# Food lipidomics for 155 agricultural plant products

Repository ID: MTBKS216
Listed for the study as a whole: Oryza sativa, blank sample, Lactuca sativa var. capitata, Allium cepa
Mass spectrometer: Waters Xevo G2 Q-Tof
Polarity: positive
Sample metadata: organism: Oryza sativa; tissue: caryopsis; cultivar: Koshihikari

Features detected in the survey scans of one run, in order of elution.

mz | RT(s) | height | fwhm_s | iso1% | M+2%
245.1528 | 851 | 7.1e2 | 2 | - | -
344.2181 | 851 | 6.3e2 | 2 | - | -
228.1957 | 851 | 1.6e3 | 4 | - | -
241.1417 | 852 | 1.3e3 | 3 | - | -
157.0878 | 852 | 1.3e3 | 12 | - | -
271.1589 | 852 | 7.8e2 | 2 | - | -
171.1567 | 852 | 5.9e2 | 2 | - | -
262.1666 | 852 | 9.4e2 | 5 | - | -
113.0611 | 852 | 6.8e2 | 4 | - | -
318.1883 | 853 | 7.3e2 | 4 | - | -
255.1628 | 853 | 1.1e3 | 3 | - | -
187.0980 | 853 | 7.7e2 | 2 | - | -
267.1591 | 853 | 6.6e2 | 5 | - | -
225.1478 | 853 | 6.4e2 | 2 | - | -
272.1446 | 853 | 8.3e2 | 1 | - | -
111.0815 | 853 | 7.2e2 | 5 | - | -
139.0468 | 854 | 1.2e3 | 1 | - | -
246.1663 | 854 | 8.1e2 | 3 | - | -
288.1849 | 854 | 6.5e2 | 3 | - | -
139.0755 | 854 | 6.5e2 | 4 | - | -
244.1506 | 854 | 6.2e2 | 2 | - | -
139.0513 | 854 | 1.2e3 | 11 | - | -
171.1514 | 854 | 1.1e3 | 3 | - | -
241.1453 | 854 | 8.5e2 | 3 | - | -
113.0610 | 854 | 8.2e2 | 3 | - | -
269.1384 | 854 | 7.5e2 | 2 | - | -
255.1577 | 854 | 1.1e3 | 3 | - | -
253.1432 | 854 | 1.1e3 | 3 | - | -
262.1712 | 854 | 9.8e2 | 2 | - | -
171.1048 | 854 | 9.7e2 | 2 | - | -
188.9534 | 854 | 8.0e2 | 2 | - | -
187.0938 | 854 | 1.1e3 | 1 | - | -
239.1268 | 854 | 7.9e2 | 3 | - | -
279.1586 | 855 | 9.5e2 | 6 | - | -
243.1261 | 855 | 6.9e2 | 4 | - | -
229.1438 | 855 | 1.5e3 | 7 | - | -
226.1747 | 855 | 9.6e2 | 2 | - | -
181.1249 | 855 | 7.1e2 | 2 | - | -
169.1227 | 855 | 6.2e2 | 2 | - | -
213.1138 | 855 | 1.1e3 | 8 | - | -
209.1185 | 855 | 9.9e2 | 4 | - | -
246.1705 | 855 | 9.1e2 | 2 | - | -
153.0905 | 855 | 8.1e2 | 8 | - | -
185.0807 | 855 | 7.3e2 | 2 | - | -
391.2835 | 855 | 6.2e2 | 6 | - | -
170.1267 | 855 | 1.6e3 | 2 | - | -
225.1453 | 855 | 7.7e2 | 2 | - | -
283.1631 | 856 | 8.5e2 | 3 | - | -
179.1109 | 856 | 8.2e2 | 2 | - | -
244.1558 | 856 | 8.0e2 | 5 | - | -
274.1657 | 856 | 9.1e2 | 7 | - | -
171.1492 | 856 | 1.4e3 | 3 | - | -
171.1007 | 856 | 1.1e3 | 9 | - | -
213.1489 | 856 | 9.9e2 | 2 | - | -
187.0960 | 856 | 7.5e2 | 3 | - | -
182.1899 | 856 | 6.9e2 | 2 | - | -
139.0425 | 856 | 6.7e2 | 3 | - | -
188.9594 | 856 | 1.5e3 | 8 | - | -
269.1745 | 856 | 1.1e3 | 2 | 24 | -
255.1945 | 856 | 7.7e2 | 6 | - | -
260.1493 | 857 | 1.2e3 | 7 | - | -
201.1121 | 857 | 1.1e3 | 2 | - | -
229.1454 | 857 | 1.3e3 | 6 | - | -
239.1309 | 857 | 9.5e2 | 4 | - | -
197.1204 | 857 | 8.0e2 | 2 | - | -
271.1581 | 857 | 6.1e2 | 4 | - | -
139.0777 | 857 | 1.1e3 | 1 | - | -
267.1216 | 857 | 8.3e2 | 2 | - | -
190.9506 | 857 | 7.6e2 | 2 | - | -
215.1305 | 857 | 7.4e2 | 3 | - | -
255.1226 | 858 | 8.7e2 | 6 | - | -
269.1400 | 858 | 7.8e2 | 2 | - | -
257.1413 | 858 | 7.5e2 | 7 | - | -
253.1472 | 858 | 1.1e3 | 3 | - | -
258.1672 | 858 | 6.8e2 | 3 | - | -
255.1589 | 858 | 1.3e3 | 6 | - | -
217.1063 | 858 | 6.6e2 | 1 | - | -
194.1187 | 858 | 6.2e2 | 2 | - | -
279.1591 | 858 | 1.1e3 | 4 | - | -
209.1208 | 858 | 9.6e2 | 2 | - | -
171.1045 | 858 | 9.2e2 | 3 | - | -
185.1185 | 858 | 8.3e2 | 4 | - | -
129.1027 | 858 | 6.2e2 | 2 | - | -
241.1436 | 859 | 8.3e2 | 2 | - | -
170.1234 | 859 | 8.3e2 | 2 | - | -
195.0974 | 859 | 9.0e2 | 4 | - | -
229.1070 | 859 | 8.1e2 | 4 | - | -
253.1771 | 859 | 7.8e2 | 3 | - | -
237.1150 | 859 | 6.6e2 | 2 | - | -
267.1544 | 859 | 6.5e2 | 3 | - | -
269.1382 | 860 | 9.8e2 | 1 | - | -
228.1980 | 860 | 1.5e3 | 10 | - | -
262.1656 | 860 | 8.9e2 | 6 | - | -
255.1220 | 860 | 7.4e2 | 3 | - | -
165.0924 | 860 | 6.4e2 | 3 | - | -
193.1214 | 860 | 7.6e2 | 2 | - | -
251.1800 | 860 | 7.5e2 | 3 | - | -
199.0959 | 860 | 6.5e2 | 3 | - | -
318.1891 | 860 | 6.4e2 | 3 | - | -
145.9842 | 860 | 6.9e2 | 2 | - | -
193.1533 | 860 | 5.9e2 | 2 | - | -
139.0463 | 861 | 8.4e2 | 2 | - | -
197.1553 | 861 | 7.3e2 | 3 | - | -
179.1061 | 861 | 6.1e2 | 8 | - | -
181.1213 | 861 | 1.0e3 | 2 | - | -
275.1629 | 861 | 7.6e2 | 1 | - | -
137.0999 | 861 | 6.9e2 | 2 | - | -
269.1762 | 861 | 1.0e3 | 4 | - | -
223.1349 | 861 | 7.1e2 | 6 | - | -
195.1218 | 861 | 6.7e2 | 6 | - | -
181.0868 | 861 | 6.7e2 | 2 | - | -
183.1351 | 861 | 6.6e2 | 4 | - | -
169.1221 | 861 | 6.5e2 | 5 | - | -
260.1456 | 861 | 9.3e2 | 2 | - | -
239.1306 | 861 | 7.9e2 | 2 | 23 | -
271.1563 | 861 | 7.0e2 | 3 | - | -
246.1695 | 861 | 5.9e2 | 1 | - | -
274.1694 | 862 | 1.2e3 | 2 | - | -
391.2817 | 862 | 7.2e2 | 2 | - | -
111.0848 | 862 | 6.3e2 | 1 | - | -
193.1194 | 862 | 6.2e2 | 3 | - | -
195.1351 | 862 | 1.1e3 | 3 | - | -
258.1443 | 862 | 9.7e2 | 2 | - | -
185.1204 | 862 | 8.6e2 | 4 | - | -
119.0835 | 862 | 6.1e2 | 2 | - | -
253.1444 | 862 | 9.1e2 | 5 | - | -
267.1593 | 862 | 7.7e2 | 3 | - | -
223.1312 | 863 | 8.8e2 | 2 | - | -
149.0240 | 863 | 8.1e2 | 6 | - | -
318.1933 | 863 | 7.1e2 | 4 | - | -
139.0511 | 863 | 9.1e2 | 5 | - | -
167.1097 | 863 | 1.1e3 | 4 | - | -
123.0811 | 863 | 1.2e3 | 5 | - | -
113.0584 | 863 | 7.0e2 | 1 | - | -
243.1233 | 864 | 8.1e2 | 1 | - | -
251.1827 | 864 | 7.2e2 | 3 | - | -
209.1543 | 864 | 6.0e2 | 3 | - | -
109.0644 | 864 | 6.6e2 | 1 | - | -
288.1847 | 864 | 7.8e2 | 2 | - | -
251.1893 | 864 | 6.9e2 | 2 | - | -
193.1247 | 864 | 6.7e2 | 8 | - | -
151.0990 | 864 | 7.5e2 | 5 | - | -
155.0720 | 865 | 6.4e2 | 2 | - | -
151.1116 | 865 | 6.1e2 | 2 | - | -
171.1026 | 865 | 9.8e2 | 8 | - | -
241.1809 | 865 | 6.4e2 | 3 | - | -
241.1063 | 865 | 5.9e2 | 3 | - | -
243.1240 | 866 | 1.2e3 | 3 | - | -
185.1163 | 866 | 9.0e2 | 4 | - | -
251.1603 | 866 | 8.3e2 | 3 | - | -
316.1730 | 866 | 7.1e2 | 2 | - | -
288.1801 | 866 | 1.0e3 | 4 | - | -
187.0953 | 866 | 7.9e2 | 4 | - | -
255.1589 | 867 | 1.1e3 | 2 | - | -
237.1460 | 867 | 1.0e3 | 3 | - | -
139.0741 | 867 | 7.6e2 | 5 | - | -
209.1173 | 867 | 1.2e3 | 7 | - | -
304.1760 | 867 | 1.0e3 | 2 | - | -
119.0852 | 867 | 9.2e2 | 2 | - | -
274.1694 | 868 | 7.6e2 | 2 | - | -
169.0837 | 868 | 1.8e3 | 3 | - | -
262.1683 | 868 | 8.5e2 | 5 | - | -
184.1040 | 868 | 6.7e2 | 2 | - | -
290.1558 | 868 | 6.5e2 | 1 | - | -
240.1303 | 868 | 6.5e2 | 2 | - | -
260.1457 | 868 | 1.1e3 | 2 | - | -
195.1401 | 868 | 7.6e2 | 2 | - | -
251.1908 | 869 | 9.6e2 | 1 | - | -
125.0577 | 869 | 8.6e2 | 1 | - | -
223.1306 | 869 | 6.4e2 | 4 | - | -
